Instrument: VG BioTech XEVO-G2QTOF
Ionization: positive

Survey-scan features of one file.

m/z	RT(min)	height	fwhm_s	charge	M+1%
186.954	4.15	2.6e2	13	-	-
199.987	4.15	1.6e2	5	-	-
175.152	4.15	3.4e2	6	-	-
502.010	4.18	1.3e2	5	-	-
1190.332	4.19	2.1e2	3	-	-
442.224	4.19	1.9e2	3	-	-
308.090	4.19	1.2e2	5	-	-
1242.256	4.20	3.2e2	6	1	40
1243.225	4.20	3.1e2	3	-	-
317.062	4.20	2.8e2	5	2	40
1189.349	4.20	2.8e2	3	-	-
502.019	4.20	2.5e2	6	-	-
648.083	4.20	2.3e2	3	-	-
649.072	4.21	2.5e2	4	-	-
309.117	4.21	2.2e2	6	-	-
435.159	4.24	2.8e2	4	-	-
202.951	4.24	1.7e2	6	-	-
163.043	4.24	1.5e2	3	-	-
595.388	4.25	4.0e2	7	-	-
163.058	4.25	1.7e2	3	-	-
810.811	4.25	1.4e2	3	-	-
595.364	4.25	1.2e2	4	1	51
97.026	4.25	1.2e2	2	-	-
154.990	4.26	2.1e2	3	-	-
159.966	4.26	1.3e2	6	-	-
608.289	4.27	2.5e2	4	-	-
182.981	4.27	1.6e2	6	-	-
611.173	4.28	1.6e2	2	-	-
109.101	4.28	3.9e2	5	-	-
89.506	4.28	1.6e2	7	-	-
757.435	4.29	3.9e2	3	1	50
649.225	4.29	1.6e2	4	-	-
184.984	4.29	1.3e2	3	-	-
592.296	4.29	2.8e2	5	1	35
128.952	4.29	2.1e2	4	-	-
583.229	4.29	2.0e2	5	-	-
237.150	4.29	1.5e2	4	-	-
139.074	4.29	1.5e2	3	-	-
372.213	4.29	1.3e2	4	-	-
141.957	4.32	1.3e2	16	-	-
